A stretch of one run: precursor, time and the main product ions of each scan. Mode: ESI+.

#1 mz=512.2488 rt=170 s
M/Z	int
136.076	999
217.131	763
359.210	404
230.112	333
183.148	318
147.043	284
261.127	277
440.247	232
405.205	228
394.191	221
91.052	217
360.211	217
309.156	210
233.121	206
245.135	195
284.143	183
70.069	180
469.253	176
467.764	165
484.250	161
290.162	157
120.083	153

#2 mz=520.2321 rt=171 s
M/Z	int
475.725	999
476.229	554
394.693	244
372.678	236
394.188	227
392.178	195
391.684	182
511.710	154
345.660	145
467.735	143
430.177	134
476.734	130
392.696	125
258.104	123
439.192	123
490.235	117
422.191	115
346.167	104
477.243	99
324.161	93
441.224	93
512.223	93

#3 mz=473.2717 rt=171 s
M/Z	int
229.151	999
217.131	359
113.108	149
262.150	141
166.077	133
206.067	133
281.120	129
334.188	125
120.082	121
263.130	121
249.057	117
257.169	117
448.284	117
236.132	113
115.041	109
229.055	109
354.134	109
183.058	105
198.129	105
215.084	105
384.669	105
153.137	101

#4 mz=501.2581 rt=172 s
M/Z	int
230.112	999
337.224	356
155.081	351
213.088	343
261.120	302
183.149	291
240.164	170
399.201	168
229.102	164
217.130	161
245.131	158
365.220	154
338.220	128
329.189	127
188.107	118
301.189	118
224.136	113
233.121	107
231.110	105
136.074	103
204.135	102
133.059	100

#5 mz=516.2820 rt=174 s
M/Z	int
516.286	999
230.156	49
166.085	40
229.147	39
316.155	35
494.209	33
89.064	32
340.133	32
419.210	32
355.119	31
201.128	30
285.142	30
513.286	30
266.141	30
116.069	29
173.091	29
339.158	29
205.144	28
209.162	27
233.134	27
259.128	27
360.145	27

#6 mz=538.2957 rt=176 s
M/Z	int
538.300	999
215.126	154
271.122	107
529.272	104
320.865	101
279.136	99
119.047	96
229.155	96
348.222	96
116.069	94
205.135	94
268.160	94
89.056	91
288.110	91
311.132	91
376.215	91
525.276	91
252.124	88
188.103	83
108.055	81
342.147	81
485.309	81

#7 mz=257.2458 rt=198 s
M/Z	int
159.069	999
175.065	834
186.082	482
172.080	358
187.056	303
162.060	262
189.066	255
171.109	241
170.060	227
176.082	220
130.063	214
214.122	207
188.970	186
188.072	179
237.024	179
147.068	172
196.080	172
200.902	172
252.944	172
215.973	131

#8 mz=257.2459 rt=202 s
M/Z	int
159.067	999
146.055	304
162.051	304
175.061	304
198.091	285
158.061	243
172.072	238
212.754	214
161.048	185
198.911	181
176.067	171
187.064	166
240.135	166
131.076	157
186.079	152
196.125	147
141.059	143
147.072	143
184.077	143
188.066	138
254.956	128
191.026	119

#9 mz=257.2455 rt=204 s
M/Z	int
175.061	999
159.069	893
172.075	768
186.089	346
176.072	341
156.080	327
188.071	312
189.075	279
184.073	235
170.967	207
129.065	197
198.093	197
183.057	178
79.057	173
162.051	149
89.038	135
146.053	130
158.053	130
198.911	120
242.144	120
147.068	115
174.065	115

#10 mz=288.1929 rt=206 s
M/Z	int
288.194	999
175.062	204
159.069	178
286.182	178
184.077	125
186.060	113
174.073	110
185.076	102
188.073	93
147.064	91
148.071	91
130.063	85
176.067	85
200.108	82
233.076	82
240.125	82
162.060	79
198.095	76
234.011	74
160.070	71
272.162	71
187.090	68

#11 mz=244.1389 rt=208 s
M/Z	int
159.068	999
172.076	743
158.057	629
162.054	573
160.070	329
130.063	321
203.049	313
198.092	296
144.042	264
188.073	244
184.075	207
173.082	203
183.067	203
210.080	175
225.079	158
176.076	150
211.102	150
168.079	146
132.041	142
163.060	130
226.045	130
186.068	126

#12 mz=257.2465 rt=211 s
M/Z	int
175.063	999
159.068	918
162.052	530
198.094	514
172.076	465
184.076	356
147.066	303
146.060	291
176.072	198
186.078	194
99.079	174
188.069	174
161.987	162
191.131	150
149.143	142
158.066	142
202.078	142
156.072	133
242.154	133
142.068	129
252.950	129
130.070	121

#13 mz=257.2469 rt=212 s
M/Z	int
175.061	999
159.068	848
162.056	508
186.092	508
198.097	450
146.059	433
158.061	426
184.076	312
185.080	302
172.080	271
176.072	220
147.066	192
189.079	151
182.085	148
188.068	148
211.047	134
232.172	130
120.051	127
183.074	124
239.050	120
216.921	117
252.945	113

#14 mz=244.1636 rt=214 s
M/Z	int
244.165	999
159.067	296
184.076	100
185.085	86
157.941	70
198.103	70
158.065	68
160.060	68
199.091	66
172.078	64
202.079	64
213.093	64
242.153	64
146.061	60
175.059	50
186.060	50
200.081	46
169.994	42
176.038	42
181.089	42
117.074	38

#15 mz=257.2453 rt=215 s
M/Z	int
175.061	999
159.068	692
198.094	551
184.079	479
158.061	307
186.082	307
172.073	217
146.057	210
188.073	196
153.985	152
199.096	152
253.878	141
200.091	131
185.082	121
133.053	117
162.057	117
242.174	114
145.054	110
183.067	107
202.083	96
160.063	93
147.072	83

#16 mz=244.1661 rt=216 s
M/Z	int
159.068	999
172.073	384
184.079	219
173.081	211
227.168	164
174.048	161
198.129	137
242.152	125
146.066	110
197.923	110
182.972	98
162.049	90
188.086	82
202.087	82
236.102	78
143.065	74
158.069	74

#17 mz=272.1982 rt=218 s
M/Z	int
272.198	999
270.183	532
159.065	317
172.075	288
184.073	263
158.060	172
175.066	148
185.077	145
186.092	111
198.092	101
168.079	89
128.014	81
171.071	81
202.096	81
130.063	76
213.135	76
135.120	74
117.073	71
118.061	71
160.073	71
244.132	69
102.090	66

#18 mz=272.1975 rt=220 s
M/Z	int
272.199	999
270.186	621
184.077	454
159.067	378
175.058	156
172.080	98
197.950	89
187.096	87
156.080	82
111.063	67
186.093	67
199.090	67
173.091	62
234.089	62
158.061	58
183.067	58
198.089	58
145.046	56
146.061	56
144.073	51
242.189	51
174.084	47

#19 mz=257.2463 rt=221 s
M/Z	int
159.069	999
172.075	543
186.088	511
175.060	401
158.061	395
198.090	363
188.069	353
184.074	268
173.092	144
156.080	118
185.086	113
212.103	103
146.062	99
130.060	95
162.050	93
147.061	89
242.156	89
234.948	87
189.066	77
144.042	75
236.926	75
176.079	71

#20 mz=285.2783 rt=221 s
M/Z	int
198.092	999
183.068	948
160.075	816
159.067	693
186.084	642
184.074	632
175.061	591
172.077	550
199.097	438
160.029	418
147.072	377
162.057	367
185.012	367
196.035	357
173.082	347
174.065	336
240.135	336
261.913	336
268.181	306
146.054	285
144.050	275
170.060	265

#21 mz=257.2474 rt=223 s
M/Z	int
159.068	999
172.076	913
175.063	656
186.086	431
184.073	340
158.060	304
162.058	257
147.067	232
144.047	223
146.060	195
183.069	170
199.097	157
185.078	141
188.069	139
198.095	139
174.053	111
212.111	111
120.044	109
226.122	107
145.054	98
176.074	93
118.065	86

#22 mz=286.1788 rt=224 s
M/Z	int
286.177	999
198.089	658
184.071	498
159.069	466
172.075	333
175.064	238
270.192	200
168.071	192
156.079	187
200.067	184
186.083	171
188.075	162
203.085	154
199.090	144
162.054	141
160.081	133
146.053	127
226.129	116
212.115	111
210.093	106
132.040	103
144.042	95

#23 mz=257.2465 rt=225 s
M/Z	int
159.067	999
175.060	566
186.086	518
172.077	388
188.070	361
162.053	257
198.088	237
184.077	236
212.101	155
158.057	150
176.074	95
199.095	93
146.064	89
187.059	82
200.105	69
147.062	65
183.067	63
169.089	52
134.062	49
168.078	47
170.051	47
160.062	46

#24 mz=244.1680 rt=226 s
M/Z	int
244.168	999
159.066	366
172.074	216
184.076	135
160.072	71
242.160	63
173.081	55
185.084	39
226.285	28
93.058	27
133.046	24
158.056	21
174.051	21
130.067	20
200.043	20
146.061	19
161.072	19
175.058	14
186.089	14
225.126	14

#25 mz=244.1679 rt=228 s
M/Z	int
244.169	999
159.068	625
172.075	363
184.077	296
173.078	187
242.153	117
185.085	83
175.062	71
161.072	64
158.060	63
130.063	59
186.094	59
160.070	56
198.003	50
188.103	45
117.073	44
101.100	42
226.093	40
144.065	38
168.079	38
199.099	37
235.984	37

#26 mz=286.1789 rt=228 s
M/Z	int
286.180	999
270.186	788
159.067	407
172.076	356
184.075	313
175.060	312
198.090	211
188.073	205
146.060	139
158.057	139
240.135	125
271.189	117
202.090	114
185.078	101
167.072	88
186.071	88
160.076	84
174.056	82
130.063	68
212.109	68
162.060	66
173.076	60

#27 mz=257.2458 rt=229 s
M/Z	int
159.067	999
186.089	487
175.063	448
172.074	211
198.090	190
162.058	188
158.062	174
130.063	151
214.115	133
147.068	132
184.073	131
200.099	109
177.037	81
176.069	74
226.122	61
120.045	59
160.072	57
144.046	56
240.135	56
188.064	55
185.085	52
168.079	51

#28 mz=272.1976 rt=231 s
M/Z	int
272.199	999
159.067	565
270.185	489
184.076	470
175.061	205
173.082	173
172.073	168
185.079	158
158.055	85
160.072	58
187.055	56
226.122	51
230.117	51
183.067	47
196.106	47
198.084	47
189.066	46
170.975	44
186.066	44
130.063	42
199.090	42
216.104	42

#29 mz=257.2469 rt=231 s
M/Z	int
159.068	999
175.062	597
186.088	460
198.091	420
184.073	406
172.074	357
162.055	356
158.058	218
183.066	156
185.082	145
212.104	134
156.075	111
176.069	103
188.069	95
146.060	92
160.068	89
130.067	86
174.056	86
147.068	85
199.099	72
167.071	70
173.084	57

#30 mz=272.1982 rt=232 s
M/Z	int
272.200	999
159.067	457
270.184	418
184.076	390
172.074	177
186.088	170
175.057	132
185.081	105
178.048	102
187.090	88
130.063	67
162.052	63
173.082	61
168.083	52
177.046	50
167.072	48
188.071	48
200.100	47
229.933	45
170.060	37
198.095	37
132.048	36

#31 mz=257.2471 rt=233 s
M/Z	int
159.066	999
198.091	855
175.062	839
162.054	733
184.076	690
172.075	338
183.069	324
212.106	272
188.068	245
158.061	234
146.059	200
199.097	200
147.066	138
185.082	131
130.064	125
160.074	111
176.070	107
186.079	103
240.133	98
200.098	90
174.053	83
196.074	79

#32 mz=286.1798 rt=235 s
M/Z	int
286.181	999
198.093	589
159.069	461
184.075	420
186.086	380
162.056	315
172.073	302
175.066	290
158.060	245
188.070	232
176.067	174
199.095	171
183.068	159
240.133	154
189.075	148
185.083	129
160.075	114
210.084	94
268.176	94
284.236	86
228.101	79
212.100	77

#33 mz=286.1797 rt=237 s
M/Z	int
286.182	999
184.076	742
159.066	664
198.090	574
175.063	364
186.063	364
172.072	294
162.054	292
158.058	283
183.071	253
212.106	198
240.139	194
160.077	181
176.074	161
174.048	150
185.081	133
188.073	111
202.085	111
173.082	100
170.052	98
228.149	96
199.092	83

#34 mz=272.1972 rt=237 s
M/Z	int
272.199	999
270.185	533
159.067	497
184.074	388
185.081	283
172.075	264
160.072	195
173.082	150
186.088	148
175.064	65
187.091	59
168.078	52
198.090	49
162.055	37
227.928	33
191.943	28
188.070	27
197.081	26
158.082	26
200.103	26
175.971	23
217.090	21

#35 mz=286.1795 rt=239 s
M/Z	int
286.180	999
198.091	461
159.069	457
184.074	368
162.054	302
185.082	280
160.072	204
199.095	197
186.086	191
175.061	181
158.063	179
212.106	154
172.078	146
210.094	143
240.135	131
183.071	111
284.199	98
173.083	91
188.068	81
270.187	78
163.058	75
156.082	71

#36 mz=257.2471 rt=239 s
M/Z	int
159.068	999
186.089	600
162.055	441
175.063	373
172.075	316
158.060	137
146.061	113
188.072	101
147.069	73
144.047	60
242.155	53
214.118	41
173.081	40
200.105	38
130.067	33
184.078	29
189.075	29
176.065	25
116.050	24
198.094	23

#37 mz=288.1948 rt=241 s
M/Z	int
288.195	999
286.179	498
159.069	296
184.074	196
198.088	194
162.054	150
186.089	119
175.060	110
160.073	92
158.062	92
188.069	86
185.080	69
172.078	63
176.069	52
170.062	51
212.112	46
240.135	43
226.115	40
187.087	40
200.097	39
202.086	39
130.064	35

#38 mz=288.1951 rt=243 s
M/Z	int
288.198	999
159.067	461
286.181	408
198.091	295
162.055	199
184.074	192
172.077	180
175.062	145
158.060	134
186.086	107
176.067	92
130.064	89
185.080	80
183.067	70
160.076	67
240.135	55
199.096	50
197.081	49
174.057	46
202.087	44
226.118	43
177.071	42

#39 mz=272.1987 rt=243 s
M/Z	int
272.200	999
270.183	429
159.067	341
184.074	320
172.075	204
185.081	160
186.087	91
198.087	73
168.077	65
175.061	56
173.080	42
162.055	35
146.061	33
160.076	31
213.116	24
200.107	16
145.055	14
229.151	13
199.092	12
209.988	12
155.054	12
189.074	11

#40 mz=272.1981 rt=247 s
M/Z	int
272.201	999
270.184	425
159.066	413
172.077	330
184.075	321
185.081	207
175.060	110
186.088	105
173.082	86
168.081	77
198.088	72
160.073	69
176.063	30
130.066	27
158.060	19
188.068	19
147.070	19
228.139	18
183.071	16
162.050	14
170.064	13
199.095	12

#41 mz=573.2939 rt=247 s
M/Z	int
298.142	999
286.179	256
287.180	130
198.090	125
299.150	125
214.991	107
144.042	104
288.191	102
474.333	97
319.051	94
259.156	89
314.208	89
260.162	86
570.334	83
293.162	81
316.166	81
488.176	78
377.118	73
258.151	65
297.162	65
338.278	60
323.095	57

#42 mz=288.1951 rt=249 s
M/Z	int
288.196	999
159.068	224
286.181	199
198.089	136
172.075	133
175.063	124
184.075	120
186.084	95
162.056	69
188.070	64
158.060	64
199.097	57
160.074	50
183.066	48
185.082	42
226.123	39
202.084	36
176.071	32
270.190	31
189.078	24
240.133	23
212.107	22

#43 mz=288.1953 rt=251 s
M/Z	int
288.197	999
286.181	401
159.067	374
198.090	201
184.075	165
172.074	136
175.064	113
162.054	109
158.059	103
186.081	103
160.073	65
199.095	55
183.068	45
146.059	45
176.069	44
188.072	44
212.107	40
240.141	28
185.084	25
270.185	24
147.064	23
145.050	22

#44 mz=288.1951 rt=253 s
M/Z	int
288.196	999
286.180	387
159.067	372
184.075	233
198.092	189
186.087	169
162.054	158
175.063	106
183.068	94
172.074	82
199.094	65
158.060	63
212.105	45
240.138	44
160.070	38
173.079	35
185.084	35
188.071	34
176.068	32
226.119	30
163.057	26
156.079	25

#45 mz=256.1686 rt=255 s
M/Z	int
159.069	999
175.063	659
186.052	603
172.075	508
188.071	484
184.069	435
185.083	424
146.062	273
202.085	249
211.088	133
174.051	123
160.074	116
168.079	116
187.031	98
198.120	98
239.109	98
147.062	95
148.071	91
140.046	88
200.099	88
155.070	81
173.082	81

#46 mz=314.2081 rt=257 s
M/Z	int
314.208	999
184.073	223
172.076	206
245.109	138
225.117	122
149.104	118
173.082	118
198.102	118
144.050	115
159.069	111
174.048	111
265.110	111
161.048	105
288.164	105
298.204	101
185.086	91
186.089	91
229.113	91
284.164	91
295.054	88
267.096	84
183.067	78

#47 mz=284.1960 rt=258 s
M/Z	int
198.090	999
184.076	873
185.083	400
159.068	339
183.068	279
162.053	249
175.062	233
240.139	196
186.058	193
176.070	146
212.105	141
226.122	130
158.060	122
199.096	116
146.060	113
172.076	97
170.059	87
268.170	83
160.075	80
174.056	71
171.064	67
188.074	65

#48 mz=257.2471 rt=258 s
M/Z	int
175.063	999
186.056	347
147.066	290
146.061	180
188.070	166
187.055	80
189.077	70
130.062	62
202.092	57
174.058	50
159.067	46
176.073	39
242.144	32
199.084	21
230.117	21

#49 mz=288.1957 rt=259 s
M/Z	int
288.196	999
159.068	234
286.182	225
175.062	125
162.054	122
198.090	120
184.076	100
172.073	97
160.072	59
186.081	56
158.061	52
188.071	44
212.105	35
199.097	29
185.082	27
183.069	25
174.056	23
130.064	23
176.068	22
146.057	21
173.080	20
226.122	19

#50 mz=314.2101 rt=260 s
M/Z	int
314.213	999
159.067	462
200.103	179
184.074	176
172.079	174
296.199	166
175.061	151
146.061	140
160.074	123
174.085	123
312.198	123
158.057	120
188.076	115
245.109	102
224.108	97
210.084	92
212.107	92
161.080	87
199.090	87
216.104	87
173.087	79
170.068	77

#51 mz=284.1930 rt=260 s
M/Z	int
184.074	999
198.090	958
159.067	770
183.067	451
186.057	406
158.060	336
162.052	297
226.121	282
172.075	270
175.062	246
185.081	215
212.105	196
188.068	195
240.138	193
174.055	182
160.075	169
202.089	166
199.096	160
176.070	119
146.055	118
156.075	115
268.169	112

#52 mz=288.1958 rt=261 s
M/Z	int
288.197	999
159.067	353
286.182	291
162.054	172
198.091	146
184.074	134
186.086	127
172.075	119
175.062	100
158.059	65
160.073	62
183.067	56
185.080	51
146.058	47
188.071	43
176.068	42
199.093	39
212.107	23
226.123	23
130.068	22
214.118	21
147.066	20

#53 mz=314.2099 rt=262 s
M/Z	int
314.209	999
159.067	753
184.076	241
160.072	220
172.074	212
245.099	205
185.085	169
202.078	152
298.212	135
299.218	130
312.272	128
198.090	118
162.056	113
187.094	113
196.078	104
175.055	101
263.111	99
296.197	87
130.114	84
176.072	84
177.071	82
183.067	80

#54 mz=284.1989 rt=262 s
M/Z	int
198.090	999
184.076	537
159.068	466
186.055	297
158.060	280
185.085	264
162.055	253
284.198	235
172.075	230
183.063	218
212.105	173
175.060	172
176.071	161
171.068	110
268.169	98
156.081	93
240.135	91
146.057	90
160.075	86
202.083	77
174.054	75
226.123	70

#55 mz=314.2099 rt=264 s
M/Z	int
314.211	999
159.068	245
172.074	169
162.055	161
184.073	144
183.067	132
175.062	112
296.201	112
173.082	110
186.098	100
216.101	95
176.073	81
160.076	67
212.104	65
298.208	61
177.106	57
98.099	53
230.127	46
207.038	44
312.243	44
91.052	43
121.045	43

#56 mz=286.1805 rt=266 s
M/Z	int
286.181	999
198.091	539
184.075	473
159.068	401
172.076	223
162.054	189
183.067	187
158.060	154
185.082	130
175.062	116
199.095	103
212.107	95
160.073	88
226.124	80
240.137	77
176.070	63
146.059	57
156.079	51
188.071	49
186.080	46
268.170	44
174.055	38

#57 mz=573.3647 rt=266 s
M/Z	int
286.179	999
288.195	301
287.184	197
289.199	55
198.094	22

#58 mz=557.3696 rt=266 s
M/Z	int
270.186	999
286.180	998
272.199	826
288.194	586
287.182	180
273.202	172
159.071	97
271.193	80
289.203	68
162.055	52
271.815	46
184.077	39
437.179	39
176.064	38
216.095	36
283.283	36
463.142	35
304.067	33
420.038	33
274.202	32
146.061	31
174.060	29

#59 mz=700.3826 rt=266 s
M/Z	int
286.177	999
288.193	688
287.186	192
289.204	128
185.073	122
559.684	115
320.214	109
572.971	109
334.992	102
454.079	96
211.139	93
315.102	90
523.210	90
284.196	86
597.565	86
285.304	83
308.160	83
261.099	77
172.078	74
279.115	74
301.339	74
431.070	74

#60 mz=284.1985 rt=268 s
M/Z	int
184.074	999
198.089	903
159.066	731
172.076	477
186.057	338
185.083	313
175.063	306
212.108	255
226.123	235
146.059	225
183.068	225
199.095	206
160.073	195
284.199	177
174.053	167
158.059	160
240.138	141
156.076	125
162.053	114
176.066	111
188.073	109
202.084	96

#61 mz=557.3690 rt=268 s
M/Z	int
272.198	999
270.182	890
288.194	805
286.183	374
273.207	255
271.181	169
289.203	98
388.981	90
162.060	71
176.817	65
284.202	65
165.126	61
315.113	61
247.931	59
301.139	59
414.154	56
201.078	54
274.188	54
375.683	54
175.067	48
260.173	46
398.149	46

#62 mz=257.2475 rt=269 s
M/Z	int
186.055	999
175.063	835
146.059	268
188.070	186
147.067	173
187.058	166
133.053	146
174.056	135
189.072	128
185.082	89
176.072	86
200.069	69
202.090	64
202.985	64
159.072	61
190.075	61
172.069	58
132.084	53
130.063	49
136.941	49
162.044	48
226.093	40

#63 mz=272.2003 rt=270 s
M/Z	int
272.201	999
270.186	371
159.067	301
184.075	285
172.075	185
185.081	179
186.089	78
175.062	62
173.081	54
168.080	48
160.072	47
188.070	24
198.092	20
158.060	15
130.065	14
146.058	14
189.075	8

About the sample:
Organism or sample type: Pseudomonas aeruginosa
Instrument: microTOF LC
This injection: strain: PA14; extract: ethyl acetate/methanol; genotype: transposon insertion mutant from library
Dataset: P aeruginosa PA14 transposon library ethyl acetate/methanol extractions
